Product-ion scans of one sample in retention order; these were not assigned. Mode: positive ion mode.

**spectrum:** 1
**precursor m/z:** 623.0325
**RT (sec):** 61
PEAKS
331.9514: 12
393.9685: 21
413.9746: 15
415.9701: 15
455.9852: 19
475.9912: 24
477.9867: 37
540.0041: 100
558.0156: 34
623.0301: 97
$$$$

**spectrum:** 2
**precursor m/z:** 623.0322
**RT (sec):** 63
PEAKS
393.9698: 22
413.9777: 15
415.9726: 13
455.9858: 18
475.9926: 22
477.9884: 39
540.0056: 100
541.0082: 13
558.0162: 33
623.0319: 97
$$$$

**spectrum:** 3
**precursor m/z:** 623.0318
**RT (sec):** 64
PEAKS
393.9703: 22
413.9767: 14
415.9723: 13
455.9872: 19
475.9926: 19
477.9886: 36
540.0059: 95
541.0084: 12
558.0169: 30
623.0325: 100
$$$$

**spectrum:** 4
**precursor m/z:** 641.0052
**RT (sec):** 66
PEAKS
119.0161: 9
297.1349: 7
351.9612: 8
373.9748: 7
445.1495: 7
500.9375: 8
602.0212: 100
603.0246: 13
603.0455: 18
632.5023: 9
$$$$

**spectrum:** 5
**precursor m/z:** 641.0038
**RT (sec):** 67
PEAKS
164.9301: 8
211.1506: 8
225.0448: 9
487.8792: 8
582.0159: 18
601.9368: 11
602.0211: 100
603.0198: 20
604.0284: 10
640.9951: 31
$$$$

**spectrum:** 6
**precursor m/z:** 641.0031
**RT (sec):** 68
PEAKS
280.9921: 7
281.1223: 6
509.9942: 7
517.9978: 7
539.9892: 7
582.0089: 13
602.0189: 100
603.0095: 14
619.9767: 11
641.0004: 13
$$$$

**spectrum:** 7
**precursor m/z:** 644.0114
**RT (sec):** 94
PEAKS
435.9701: 8
455.9846: 15
542.0203: 9
562.0250: 9
601.9693: 10
602.0228: 34
603.0198: 38
637.9740: 8
641.0458: 9
644.0128: 100
$$$$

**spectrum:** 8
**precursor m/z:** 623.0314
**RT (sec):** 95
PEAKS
331.9531: 12
393.9692: 21
413.9759: 15
415.9719: 13
455.9856: 19
475.9938: 22
477.9887: 37
540.0059: 100
558.0157: 35
623.0319: 94
$$$$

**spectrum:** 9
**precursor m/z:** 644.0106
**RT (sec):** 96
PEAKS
258.0155: 8
273.1381: 6
320.9971: 6
344.0820: 7
542.0053: 8
562.0070: 7
602.0283: 52
603.0179: 6
640.9889: 7
644.0091: 100
$$$$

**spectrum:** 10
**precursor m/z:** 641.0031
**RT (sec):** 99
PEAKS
272.1334: 6
455.9954: 8
478.0160: 6
505.1113: 6
540.0129: 20
540.9981: 7
581.9998: 9
602.0205: 100
603.0169: 16
637.9768: 10
$$$$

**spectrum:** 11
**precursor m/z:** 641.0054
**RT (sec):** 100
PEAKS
269.9409: 9
311.1786: 9
374.1310: 9
392.9755: 9
536.0302: 9
547.6660: 9
582.0402: 18
602.0218: 100
603.0200: 24
604.0161: 10
$$$$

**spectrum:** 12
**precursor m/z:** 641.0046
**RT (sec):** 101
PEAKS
335.6621: 13
393.9625: 10
455.9769: 15
476.9916: 11
601.9479: 13
602.0220: 100
603.0117: 15
622.0011: 10
622.0366: 13
641.0034: 33
$$$$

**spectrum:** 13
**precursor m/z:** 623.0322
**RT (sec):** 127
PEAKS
331.9527: 11
393.9697: 23
413.9767: 15
415.9719: 14
455.9876: 19
475.9933: 22
477.9889: 37
540.0063: 100
558.0168: 33
623.0322: 89
$$$$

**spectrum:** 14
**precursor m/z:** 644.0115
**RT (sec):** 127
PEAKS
127.9944: 6
204.9743: 8
313.1423: 7
456.0017: 11
602.0229: 69
603.0043: 7
618.0019: 6
619.9570: 7
641.5082: 7
644.0139: 100
$$$$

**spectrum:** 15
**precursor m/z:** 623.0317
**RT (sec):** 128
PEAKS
331.9543: 12
393.9695: 23
413.9763: 15
415.9727: 13
455.9869: 19
475.9926: 22
477.9893: 39
540.0056: 100
558.0168: 32
623.0325: 89
$$$$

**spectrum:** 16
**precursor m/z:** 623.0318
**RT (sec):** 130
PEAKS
331.9532: 13
393.9692: 25
413.9762: 15
415.9723: 15
455.9861: 20
475.9928: 24
477.9886: 39
540.0057: 100
558.0161: 33
623.0320: 91
$$$$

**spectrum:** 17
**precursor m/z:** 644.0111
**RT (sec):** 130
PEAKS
332.1316: 8
455.9821: 12
473.6818: 7
521.9854: 9
540.0106: 7
599.9614: 8
602.0211: 42
603.0203: 22
617.9979: 7
644.0049: 100
$$$$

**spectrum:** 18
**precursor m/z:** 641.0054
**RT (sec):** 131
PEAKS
456.0865: 6
517.9960: 7
540.0038: 7
562.0062: 6
582.0057: 9
602.0216: 100
603.0272: 11
637.9776: 6
638.3156: 6
640.9987: 23
$$$$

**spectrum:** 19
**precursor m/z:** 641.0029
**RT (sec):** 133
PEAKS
183.0741: 11
431.2786: 8
519.7344: 8
529.1844: 9
539.9911: 12
601.9645: 23
602.0286: 100
603.0256: 31
604.0212: 10
641.0054: 21
$$$$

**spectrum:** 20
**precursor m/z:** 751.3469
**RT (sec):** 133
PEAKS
153.0752: 9
509.2179: 11
576.2581: 11
602.0270: 14
604.2575: 18
621.2757: 12
622.0234: 9
622.2831: 14
639.3041: 10
751.3452: 100
$$$$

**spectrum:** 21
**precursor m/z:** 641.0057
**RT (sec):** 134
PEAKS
143.1150: 9
165.0439: 8
175.0459: 8
275.0761: 9
304.1044: 8
336.1096: 10
407.4467: 8
539.9970: 13
602.0221: 100
603.0435: 17
$$$$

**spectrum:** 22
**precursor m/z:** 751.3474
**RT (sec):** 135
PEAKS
129.0536: 8
509.2097: 15
591.2802: 7
604.2397: 8
604.2755: 6
606.2713: 9
621.2770: 17
622.0270: 12
705.9756: 7
751.3483: 100
$$$$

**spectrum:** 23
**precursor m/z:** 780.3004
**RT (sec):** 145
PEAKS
97.0355: 9
241.0602: 9
242.0351: 9
312.0708: 13
355.0497: 10
379.1001: 9
380.1264: 10
394.0888: 9
538.1709: 9
780.2990: 100
$$$$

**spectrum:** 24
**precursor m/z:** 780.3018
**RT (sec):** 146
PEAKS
314.0712: 7
348.0970: 6
376.0889: 8
409.1185: 6
538.1781: 12
633.2184: 8
762.2906: 9
763.2681: 7
778.3163: 6
780.3030: 100
$$$$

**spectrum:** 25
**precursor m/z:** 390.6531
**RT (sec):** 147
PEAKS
95.0550: 15
113.0650: 100
249.1540: 13
282.0574: 17
323.0618: 14
346.0871: 16
361.0972: 13
363.1137: 19
364.0988: 15
366.1105: 22
$$$$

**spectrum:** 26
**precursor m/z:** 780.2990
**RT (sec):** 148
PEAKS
252.0515: 5
314.0605: 9
364.0951: 5
380.1093: 7
381.1032: 5
538.1675: 5
633.2200: 5
762.2786: 5
778.3027: 5
780.2993: 100
$$$$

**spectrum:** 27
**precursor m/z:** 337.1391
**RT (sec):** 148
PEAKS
126.0936: 18
145.1033: 8
166.0522: 31
178.0516: 12
191.1046: 7
231.1143: 48
249.1253: 100
250.1299: 18
263.1369: 7
291.1310: 22
$$$$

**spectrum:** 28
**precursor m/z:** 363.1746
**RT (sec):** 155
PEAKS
105.0707: 10
140.0770: 11
162.0243: 9
171.1196: 8
174.0780: 18
176.1014: 8
186.0811: 19
188.0923: 15
204.0884: 100
263.1344: 8
$$$$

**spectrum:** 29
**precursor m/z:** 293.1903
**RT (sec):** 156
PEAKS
102.0966: 16
123.1200: 22
136.0767: 4
145.0525: 18
147.0578: 3
162.0780: 5
171.1215: 4
202.1090: 100
203.1129: 10
284.1885: 3
$$$$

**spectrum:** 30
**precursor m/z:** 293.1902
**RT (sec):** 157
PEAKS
102.0966: 36
120.0876: 7
123.1186: 27
124.1222: 7
145.0540: 18
162.0800: 4
193.1406: 5
202.1095: 100
203.1117: 14
228.1219: 11
$$$$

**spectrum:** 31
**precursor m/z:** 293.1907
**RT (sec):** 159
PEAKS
95.0877: 5
102.0961: 18
123.1218: 13
145.0542: 22
146.0533: 4
162.0791: 5
201.1242: 5
202.1088: 100
203.1094: 7
228.1220: 6
$$$$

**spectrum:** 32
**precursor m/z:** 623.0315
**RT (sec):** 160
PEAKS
393.9690: 23
413.9764: 15
415.9715: 16
455.9856: 19
475.9925: 23
477.9883: 40
540.0051: 100
541.0070: 13
558.0158: 35
623.0317: 98
$$$$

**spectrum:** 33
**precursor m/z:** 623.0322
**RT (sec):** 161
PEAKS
393.9702: 21
413.9757: 14
415.9723: 13
455.9864: 20
475.9927: 22
477.9889: 41
540.0059: 100
541.0090: 12
558.0153: 33
623.0322: 94
$$$$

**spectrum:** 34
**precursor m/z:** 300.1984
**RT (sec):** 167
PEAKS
123.1201: 34
143.0967: 24
143.1215: 24
144.1056: 100
145.0520: 32
159.0664: 52
202.1101: 92
216.1249: 91
217.1277: 32
245.1510: 32
$$$$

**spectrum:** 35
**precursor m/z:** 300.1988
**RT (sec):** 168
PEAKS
99.0486: 13
123.1232: 24
144.1050: 64
145.0557: 15
159.0680: 23
162.0784: 17
202.1088: 98
216.1241: 100
227.1420: 22
245.1503: 45
$$$$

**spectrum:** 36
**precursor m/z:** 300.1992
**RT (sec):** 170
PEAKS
123.1206: 40
143.1208: 100
145.0548: 29
159.0670: 17
202.1096: 92
216.1260: 91
217.1290: 18
242.1434: 16
245.1503: 42
246.1529: 21
$$$$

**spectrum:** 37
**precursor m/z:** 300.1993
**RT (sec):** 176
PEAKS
102.0968: 35
123.1215: 24
143.1206: 41
145.0523: 16
159.0685: 24
189.1257: 11
202.1097: 100
203.1114: 15
216.1258: 65
217.1272: 9
$$$$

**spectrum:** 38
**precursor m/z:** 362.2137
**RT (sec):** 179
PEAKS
114.1321: 100
120.0821: 15
156.1042: 14
171.1535: 22
175.1202: 28
185.1062: 17
199.1454: 14
201.1252: 92
202.1261: 19
257.1566: 15
$$$$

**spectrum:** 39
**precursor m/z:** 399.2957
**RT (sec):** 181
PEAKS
104.1091: 6
114.0958: 5
118.0909: 9
171.1508: 11
183.1501: 7
190.0522: 9
201.1613: 100
202.1627: 8
208.0609: 22
229.1526: 7
$$$$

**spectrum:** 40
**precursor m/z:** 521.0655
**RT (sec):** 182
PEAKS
130.0569: 10
178.0648: 11
229.0505: 16
245.0518: 10
269.0734: 20
271.0825: 11
291.0575: 26
429.1272: 53
455.1017: 24
521.0626: 100
$$$$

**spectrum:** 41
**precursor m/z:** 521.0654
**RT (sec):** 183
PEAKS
205.0211: 15
231.0125: 20
291.0604: 18
313.0792: 29
427.1063: 16
428.1221: 19
429.1250: 59
430.1306: 17
455.1016: 28
521.0643: 100
$$$$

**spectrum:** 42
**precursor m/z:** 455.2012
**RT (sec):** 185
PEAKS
120.0848: 10
132.0847: 77
178.0882: 96
179.0918: 14
200.1431: 5
278.1011: 27
291.1702: 9
296.1129: 100
297.1154: 18
455.1979: 6
$$$$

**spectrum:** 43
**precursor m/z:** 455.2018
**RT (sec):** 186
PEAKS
120.0857: 11
132.0846: 70
133.0886: 7
178.0884: 100
179.0899: 12
250.1091: 4
278.1032: 16
291.1699: 6
296.1130: 98
297.1160: 13
$$$$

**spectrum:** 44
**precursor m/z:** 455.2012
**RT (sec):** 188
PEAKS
132.0859: 34
177.0531: 13
178.0874: 95
179.0850: 10
183.1166: 12
195.1134: 10
228.1365: 14
278.1054: 19
296.1133: 100
297.1216: 12
$$$$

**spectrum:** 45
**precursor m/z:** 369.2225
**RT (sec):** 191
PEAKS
100.1167: 15
114.1323: 100
175.1202: 16
178.0523: 87
192.0656: 9
206.0471: 13
214.0896: 12
231.1109: 14
234.1131: 35
271.1745: 14
$$$$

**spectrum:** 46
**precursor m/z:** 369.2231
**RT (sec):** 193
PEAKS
100.1183: 19
114.1315: 76
120.0836: 17
175.1203: 12
178.0509: 100
206.0467: 11
231.1150: 10
234.1127: 83
235.1155: 12
271.1747: 13
$$$$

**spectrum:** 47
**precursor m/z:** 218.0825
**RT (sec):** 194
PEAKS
117.0739: 5
144.0844: 21
145.0927: 4
154.0653: 3
170.0618: 3
171.0721: 5
172.0772: 100
173.0816: 11
200.0726: 8
218.0807: 4
$$$$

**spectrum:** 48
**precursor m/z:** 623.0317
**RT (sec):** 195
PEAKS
393.9698: 23
413.9754: 14
415.9715: 15
455.9877: 21
475.9932: 23
477.9890: 40
540.0053: 100
541.0100: 13
558.0162: 34
623.0315: 96
$$$$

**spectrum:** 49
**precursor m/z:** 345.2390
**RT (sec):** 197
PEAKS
114.1320: 100
115.1295: 9
120.0861: 14
175.1214: 16
185.1066: 17
233.1646: 34
234.1669: 11
253.1212: 9
261.1620: 9
288.2039: 15
$$$$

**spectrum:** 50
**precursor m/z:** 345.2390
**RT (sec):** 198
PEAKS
114.1323: 100
115.1351: 11
120.0850: 22
175.1222: 21
185.1025: 16
187.1120: 7
233.1653: 33
261.1592: 11
271.1806: 11
288.2018: 12
$$$$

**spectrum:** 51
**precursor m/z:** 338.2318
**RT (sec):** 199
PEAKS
100.1177: 100
114.0953: 22
120.0858: 47
175.1217: 60
178.0520: 24
185.1048: 19
233.1663: 66
234.1133: 80
261.1597: 20
288.2055: 33
$$$$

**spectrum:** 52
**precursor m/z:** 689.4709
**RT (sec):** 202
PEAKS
114.1322: 58
175.1201: 12
185.1082: 7
261.1955: 8
288.2021: 10
289.1925: 22
402.2742: 33
515.3582: 25
516.3594: 11
689.4708: 100
$$$$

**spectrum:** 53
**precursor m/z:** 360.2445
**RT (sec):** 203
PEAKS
100.1166: 30
114.1340: 100
136.0782: 32
175.1203: 21
187.1469: 46
199.1794: 21
202.1075: 16
216.1263: 16
249.1584: 48
277.1498: 17
$$$$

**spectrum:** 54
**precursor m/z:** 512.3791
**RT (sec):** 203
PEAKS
104.1123: 7
114.1318: 15
183.1497: 5
185.1705: 3
199.1836: 15
201.1290: 3
201.1619: 100
202.1661: 10
227.1762: 14
233.1640: 3
$$$$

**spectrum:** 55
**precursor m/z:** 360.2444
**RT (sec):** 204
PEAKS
100.1163: 42
114.1327: 100
136.0781: 39
175.1226: 29
185.1030: 14
187.1465: 19
199.1801: 29
216.1267: 21
245.1896: 14
249.1618: 16
$$$$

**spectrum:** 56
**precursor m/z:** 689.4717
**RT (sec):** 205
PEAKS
114.1320: 79
175.1206: 13
185.1045: 13
261.1956: 10
288.2009: 9
289.1917: 24
402.2729: 40
515.3585: 23
516.3581: 8
689.4713: 100
$$$$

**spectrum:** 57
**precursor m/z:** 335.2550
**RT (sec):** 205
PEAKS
100.1175: 58
114.1323: 100
115.1349: 8
120.0856: 9
175.1209: 36
185.1039: 16
199.1830: 24
227.1752: 19
233.1707: 8
302.2182: 18
$$$$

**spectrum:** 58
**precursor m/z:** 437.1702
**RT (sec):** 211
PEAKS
100.1169: 100
120.0844: 22
175.1204: 33
185.1048: 16
233.1650: 27
302.2178: 18
378.0978: 85
379.0992: 23
388.2599: 20
420.1440: 28
$$$$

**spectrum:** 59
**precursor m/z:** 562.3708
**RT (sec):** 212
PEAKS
100.1169: 78
114.1325: 60
120.0855: 24
175.1228: 38
185.1039: 29
233.1660: 28
234.1118: 30
261.1569: 39
388.2543: 45
562.3707: 100
$$$$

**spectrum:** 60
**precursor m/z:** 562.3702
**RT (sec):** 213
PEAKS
100.1169: 30
114.1314: 24
178.0535: 16
233.1671: 20
234.1144: 100
235.1175: 22
280.1162: 20
302.2156: 12
388.2554: 16
562.3710: 24
$$$$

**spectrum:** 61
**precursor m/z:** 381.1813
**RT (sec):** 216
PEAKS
119.0530: 12
147.0469: 70
166.0511: 9
178.0516: 22
218.1187: 6
220.0622: 8
220.0984: 100
221.1036: 13
234.1131: 28
235.1466: 6
$$$$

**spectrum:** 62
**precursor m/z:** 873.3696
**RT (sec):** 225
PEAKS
433.1720: 24
434.1742: 4
463.1827: 100
464.1862: 27
465.1921: 4
$$$$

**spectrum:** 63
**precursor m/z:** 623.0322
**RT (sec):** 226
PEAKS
393.9693: 21
413.9767: 15
415.9709: 14
455.9865: 19
475.9926: 22
477.9881: 35
540.0050: 100
541.0071: 12
558.0164: 32
623.0314: 90
$$$$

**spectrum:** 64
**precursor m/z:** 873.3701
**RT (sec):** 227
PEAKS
177.0559: 6
265.1535: 3
433.1722: 95
434.1742: 22
435.1814: 5
441.2057: 2
463.1824: 100
464.1836: 24
465.1878: 5
$$$$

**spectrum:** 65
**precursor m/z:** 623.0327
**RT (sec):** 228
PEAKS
393.9698: 20
413.9759: 14
415.9713: 11
455.9864: 16
475.9919: 19
477.9881: 36
540.0047: 90
541.0091: 12
558.0156: 28
623.0314: 100
$$$$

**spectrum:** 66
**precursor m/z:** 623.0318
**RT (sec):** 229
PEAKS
393.9693: 19
413.9777: 13
415.9708: 12
455.9871: 19
475.9935: 20
477.9885: 34
540.0057: 94
541.0078: 11
558.0172: 28
623.0320: 100
$$$$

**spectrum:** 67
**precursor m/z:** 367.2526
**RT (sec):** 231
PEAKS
100.1179: 37
114.1315: 21
120.0847: 32
128.1467: 100
175.1206: 45
257.1911: 24
285.1909: 28
302.2220: 41
303.1966: 22
349.2010: 25
$$$$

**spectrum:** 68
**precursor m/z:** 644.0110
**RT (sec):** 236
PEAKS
177.0574: 22
303.1193: 39
335.1448: 100
345.2225: 28
349.2041: 22
371.1786: 24
403.2663: 26
602.0086: 31
641.2477: 27
644.0083: 42
$$$$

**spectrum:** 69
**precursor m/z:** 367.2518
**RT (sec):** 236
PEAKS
100.1167: 74
114.1322: 100
128.1472: 57
189.1346: 61
199.1190: 46
233.1663: 41
255.1769: 24
285.1867: 22
303.1941: 23
316.2318: 42
$$$$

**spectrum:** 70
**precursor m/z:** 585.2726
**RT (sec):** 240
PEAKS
114.1324: 100
213.1255: 28
216.1267: 12
303.1189: 13
369.2366: 11
374.2416: 23
548.3553: 35
549.3576: 15
558.0139: 15
583.3529: 17
$$$$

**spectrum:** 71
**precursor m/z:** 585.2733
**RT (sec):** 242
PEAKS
114.1323: 100
147.0454: 13
216.1246: 35
233.1667: 12
369.2335: 20
374.2419: 20
441.2612: 18
548.3561: 24
558.0224: 28
583.3561: 21
$$$$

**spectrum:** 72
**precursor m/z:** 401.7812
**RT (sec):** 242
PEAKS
114.1326: 100
115.1351: 11
221.0809: 6
227.1789: 6
233.1644: 30
234.1690: 8
261.1578: 13
288.2043: 23
298.1826: 11
374.2381: 21
$$$$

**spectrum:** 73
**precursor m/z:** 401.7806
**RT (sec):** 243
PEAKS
114.1320: 100
115.1350: 8
120.0861: 22
175.1198: 12
233.1663: 15
261.1602: 13
271.1811: 10
288.2040: 16
298.1884: 10
374.2399: 28
$$$$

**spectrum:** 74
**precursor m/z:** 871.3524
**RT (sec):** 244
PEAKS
147.0476: 4
177.0575: 4
213.1271: 2
247.1332: 4
393.2193: 5
394.2371: 2
413.2211: 2
644.0117: 5
869.3384: 5
871.3539: 100
$$$$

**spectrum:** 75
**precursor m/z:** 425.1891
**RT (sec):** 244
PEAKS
119.0550: 10
145.0311: 33
147.0473: 49
177.0569: 100
178.0600: 8
201.0566: 8
268.0970: 24
287.1979: 8
323.0913: 23
422.1608: 9
$$$$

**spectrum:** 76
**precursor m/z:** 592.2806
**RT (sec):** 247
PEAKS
100.1159: 11
114.1321: 100
115.1339: 10
175.1216: 5
231.0161: 4
233.1678: 4
261.1605: 5
388.2597: 16
562.3700: 26
563.3752: 7
$$$$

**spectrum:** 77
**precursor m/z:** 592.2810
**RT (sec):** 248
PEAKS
100.1181: 14
114.1326: 100
115.1348: 8
120.0843: 3
233.1647: 5
261.1622: 3
302.2182: 5
388.2582: 17
562.3687: 22
563.3781: 7
$$$$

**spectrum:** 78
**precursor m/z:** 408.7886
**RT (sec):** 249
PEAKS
100.1180: 26
114.1321: 100
115.1362: 6
120.0857: 15
233.1648: 14
234.1692: 5
261.1633: 7
288.2006: 10
302.2195: 8
388.2587: 24
$$$$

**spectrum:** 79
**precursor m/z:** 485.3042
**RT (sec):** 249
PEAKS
114.1327: 100
115.1358: 12
175.1197: 10
217.1239: 6
221.0816: 24
233.1655: 13
245.1205: 8
374.2450: 17
375.2453: 6
455.2505: 6
$$$$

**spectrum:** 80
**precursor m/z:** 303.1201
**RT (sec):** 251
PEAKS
129.0734: 4
145.1036: 5
159.1215: 4
171.1167: 5
181.1062: 5
203.0705: 17
241.1194: 4
243.0903: 4
283.1709: 4
303.1193: 100
$$$$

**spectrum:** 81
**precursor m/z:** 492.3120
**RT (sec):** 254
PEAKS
100.1174: 13
114.1323: 100
115.1352: 7
175.1211: 6
221.0821: 27
233.1667: 9
245.1173: 10
302.2177: 6
388.2582: 15
455.2502: 9
$$$$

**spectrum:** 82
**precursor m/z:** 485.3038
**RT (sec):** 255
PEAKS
100.1184: 100
175.1212: 22
221.0813: 66
245.1120: 17
247.1858: 18
261.1640: 17
263.1320: 16
302.2166: 25
388.2528: 30
455.2526: 20
$$$$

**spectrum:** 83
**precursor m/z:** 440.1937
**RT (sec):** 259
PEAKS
117.0379: 7
145.0317: 35
146.0349: 7
149.0621: 6
177.0567: 100
178.0602: 14
307.0957: 10
325.1055: 26
338.2312: 6
351.0843: 15
$$$$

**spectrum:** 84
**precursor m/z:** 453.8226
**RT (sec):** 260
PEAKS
183.1516: 49
185.1668: 33
201.1609: 100
211.1456: 95
212.1472: 16
213.1620: 44
215.1763: 14
310.2104: 17
324.2279: 68
409.2813: 24
$$$$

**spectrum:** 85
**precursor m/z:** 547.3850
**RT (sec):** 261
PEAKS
114.1325: 100
115.1356: 16
177.0562: 12
184.0750: 7
233.1532: 4
259.1972: 4
289.1908: 21
290.1934: 6
402.2691: 10
403.2758: 4
$$$$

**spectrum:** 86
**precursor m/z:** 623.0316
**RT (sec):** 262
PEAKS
331.9533: 11
393.9697: 19
413.9766: 14
415.9715: 12
455.9869: 20
475.9939: 23
477.9899: 38
540.0056: 100
558.0166: 31
623.0327: 100
$$$$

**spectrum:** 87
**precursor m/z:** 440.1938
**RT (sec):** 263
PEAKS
117.0389: 3
145.0316: 35
146.0361: 4
149.0623: 5
177.0569: 100
178.0601: 11
307.0955: 5
308.0691: 4
325.1055: 14
351.0864: 12
$$$$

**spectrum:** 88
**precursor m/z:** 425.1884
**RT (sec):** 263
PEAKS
119.0535: 7
145.0316: 37
147.0471: 50
177.0573: 100
178.0606: 7
268.0948: 15
308.0666: 17
325.1050: 8
351.0860: 18
422.1581: 11
$$$$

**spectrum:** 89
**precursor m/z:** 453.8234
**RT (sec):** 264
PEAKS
171.1538: 17
183.1518: 47
185.1653: 19
199.1458: 22
201.1613: 23
211.1458: 100
215.1780: 55
324.2277: 84
325.2309: 16
409.2777: 18
$$$$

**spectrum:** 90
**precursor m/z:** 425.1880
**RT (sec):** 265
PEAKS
145.0303: 29
147.0470: 61
148.0494: 15
177.0563: 100
202.1073: 15
287.2021: 37
308.0652: 19
334.2382: 41
351.0808: 15
362.2312: 23
$$$$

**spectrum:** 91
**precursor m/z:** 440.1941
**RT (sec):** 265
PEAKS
117.0389: 5
145.0318: 36
146.0341: 5
149.0644: 4
177.0567: 100
178.0598: 10
308.0683: 7
325.1052: 4
351.0874: 12
422.1587: 6
$$$$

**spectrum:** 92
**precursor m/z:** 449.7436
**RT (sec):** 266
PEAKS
157.0781: 23
159.1181: 55
188.0733: 18
270.1595: 100
271.1603: 18
298.1546: 66
302.1523: 26
411.2380: 22
441.1916: 17
448.2225: 17
$$$$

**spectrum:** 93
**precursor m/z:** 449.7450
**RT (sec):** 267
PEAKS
157.0783: 26
159.1150: 54
188.0734: 23
205.1003: 13
270.1602: 100
271.1659: 15
298.1544: 48
302.1516: 17
411.2361: 19
441.1911: 15
$$$$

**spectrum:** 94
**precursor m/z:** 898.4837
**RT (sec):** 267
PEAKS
270.1593: 39
298.1552: 51
302.1495: 71
411.2367: 90
412.2405: 17
415.2323: 20
486.2151: 23
712.3822: 100
713.3900: 42
898.4922: 28
$$$$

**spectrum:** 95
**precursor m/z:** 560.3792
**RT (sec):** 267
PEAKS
201.1616: 100
211.1442: 22
214.1199: 58
221.0827: 47
234.1144: 48
245.1181: 30
263.1295: 28
324.2291: 22
327.2032: 28
426.2701: 46
$$$$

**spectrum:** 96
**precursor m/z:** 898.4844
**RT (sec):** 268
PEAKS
270.1596: 49
298.1554: 63
302.1494: 83
411.2378: 90
412.2399: 22
415.2301: 24
622.0250: 19
712.3809: 100
713.3842: 35
898.4826: 38
$$$$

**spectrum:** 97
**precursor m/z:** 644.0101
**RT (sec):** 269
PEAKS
114.1342: 10
145.0324: 19
147.0485: 36
177.0565: 100
261.1212: 10
323.0904: 10
325.1094: 21
351.0822: 12
439.1856: 20
644.0052: 12
$$$$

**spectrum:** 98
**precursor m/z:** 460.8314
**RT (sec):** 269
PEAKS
118.1260: 13
183.1513: 52
185.1664: 41
211.1450: 94
212.1504: 15
213.1593: 46
215.1760: 100
324.2285: 78
325.2311: 17
409.2777: 23
$$$$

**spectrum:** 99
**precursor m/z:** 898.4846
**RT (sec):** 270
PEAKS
270.1588: 41
298.1540: 64
302.1498: 84
411.2374: 91
415.2286: 19
712.3816: 100
713.3855: 48
785.3976: 18
870.4924: 18
898.4830: 29
$$$$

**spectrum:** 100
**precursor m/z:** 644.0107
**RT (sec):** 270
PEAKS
145.0290: 21
147.0469: 31
149.0624: 6
177.0571: 100
178.0619: 10
323.0861: 9
325.1098: 10
351.0894: 5
422.1599: 6
439.1952: 5
$$$$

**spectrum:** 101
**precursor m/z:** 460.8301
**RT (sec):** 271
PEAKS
183.1515: 79
185.1647: 29
211.1454: 100
212.1458: 25
213.1645: 29
215.1771: 100
324.2285: 74
337.1476: 29
388.1202: 18
409.2830: 37
$$$$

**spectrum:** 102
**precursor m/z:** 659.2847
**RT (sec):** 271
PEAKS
145.0313: 14
177.0567: 100
178.0608: 14
291.1382: 4
313.1772: 10
323.0917: 4
325.1066: 9
331.1886: 40
332.1904: 6
439.1822: 10
$$$$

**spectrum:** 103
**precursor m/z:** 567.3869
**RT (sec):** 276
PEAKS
211.1462: 31
214.1178: 67
215.1760: 100
216.1780: 16
324.2282: 28
327.2024: 50
328.2045: 11
409.2842: 11
426.2706: 44
427.2701: 10
$$$$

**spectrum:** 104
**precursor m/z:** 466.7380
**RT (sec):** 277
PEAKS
159.1146: 100
188.0773: 37
215.1740: 25
227.1786: 22
302.1480: 25
304.1445: 85
324.2257: 21
332.1351: 62
333.1384: 22
445.2225: 29
$$$$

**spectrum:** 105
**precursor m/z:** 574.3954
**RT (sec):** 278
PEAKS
215.1762: 100
216.1780: 19
228.1397: 28
263.0575: 14
315.1594: 31
324.2282: 20
341.2197: 34
342.2216: 17
440.2813: 26
525.3433: 23
$$$$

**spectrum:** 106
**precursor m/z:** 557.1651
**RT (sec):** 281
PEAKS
109.0337: 3
117.0379: 3
127.0416: 3
145.0310: 26
169.0503: 13
177.0562: 100
178.0587: 11
$$$$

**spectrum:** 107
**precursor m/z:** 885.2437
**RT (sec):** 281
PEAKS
147.0476: 12
177.0562: 30
199.0415: 7
329.0833: 8
343.0773: 43
344.0842: 6
513.2899: 6
579.1537: 17
597.1668: 8
885.2458: 100
$$$$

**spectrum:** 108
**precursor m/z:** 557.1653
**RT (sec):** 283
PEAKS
117.0347: 4
123.0475: 2
127.0450: 2
145.0315: 21
146.0339: 5
147.0412: 6
169.0504: 17
177.0564: 100
178.0593: 14
303.1649: 2
$$$$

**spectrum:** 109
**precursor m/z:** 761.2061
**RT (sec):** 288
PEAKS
177.0638: 12
178.0647: 100
179.0689: 10
231.0143: 69
248.0530: 8
251.0660: 51
252.0719: 9
263.1027: 15
531.1993: 13
668.2557: 17
$$$$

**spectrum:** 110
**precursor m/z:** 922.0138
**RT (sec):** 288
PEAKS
120.0904: 3
147.0501: 18
177.0587: 3
190.0949: 3
267.0847: 3
287.0662: 3
327.1199: 3
492.9735: 3
622.0410: 3
922.0190: 100
$$$$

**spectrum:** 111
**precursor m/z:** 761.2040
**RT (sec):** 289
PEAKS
147.0475: 17
149.0625: 17
177.0539: 23
178.0650: 100
184.0760: 33
231.0161: 34
232.0342: 14
251.0650: 32
337.1459: 20
531.2020: 17
$$$$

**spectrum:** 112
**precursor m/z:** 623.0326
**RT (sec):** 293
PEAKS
331.9527: 11
393.9704: 21
413.9764: 13
415.9731: 13
455.9873: 21
475.9944: 23
477.9885: 38
540.0057: 100
558.0162: 33
623.0318: 89
$$$$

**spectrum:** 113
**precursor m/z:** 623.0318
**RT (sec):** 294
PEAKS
393.9704: 22
413.9771: 15
415.9727: 15
455.9881: 21
475.9936: 24
477.9896: 39
540.0065: 100
541.0095: 11
558.0179: 32
623.0323: 89
$$$$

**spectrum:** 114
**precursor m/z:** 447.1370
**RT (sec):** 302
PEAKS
106.0824: 4
144.0912: 5
149.1402: 5
188.1455: 16
189.1469: 4
269.0914: 6
330.1707: 8
337.1517: 100
338.1549: 21
390.1924: 8
$$$$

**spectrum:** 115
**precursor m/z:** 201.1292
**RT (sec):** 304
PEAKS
107.0549: 28
117.0752: 41
131.0513: 32
144.0603: 66
145.0674: 100
146.0724: 19
155.0836: 32
158.0744: 55
173.0980: 75
201.1285: 21
$$$$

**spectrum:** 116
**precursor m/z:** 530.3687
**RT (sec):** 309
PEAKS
144.1040: 5
236.1494: 100
237.1560: 9
290.1581: 11
304.1723: 5
401.2743: 5
442.2789: 17
443.2805: 5
496.3627: 15
512.3570: 5
$$$$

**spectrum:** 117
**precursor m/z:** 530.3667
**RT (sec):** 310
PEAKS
144.1056: 4
236.1502: 100
237.1537: 13
290.1584: 3
424.2736: 4
442.2804: 24
443.2850: 6
496.3596: 14
497.3656: 3
512.3555: 3
$$$$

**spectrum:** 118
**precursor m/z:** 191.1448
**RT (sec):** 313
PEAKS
103.0590: 12
105.0755: 10
107.0545: 100
108.0586: 10
121.0694: 37
122.0721: 5
132.0599: 7
135.0835: 9
146.0749: 15
161.0994: 15
$$$$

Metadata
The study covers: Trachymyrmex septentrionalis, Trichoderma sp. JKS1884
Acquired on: maXis
Run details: material: fungus garden; time: day 4; extract: dichloromethane:methanol 2:1; treatment: Trichoderma sp. JKS1884
Data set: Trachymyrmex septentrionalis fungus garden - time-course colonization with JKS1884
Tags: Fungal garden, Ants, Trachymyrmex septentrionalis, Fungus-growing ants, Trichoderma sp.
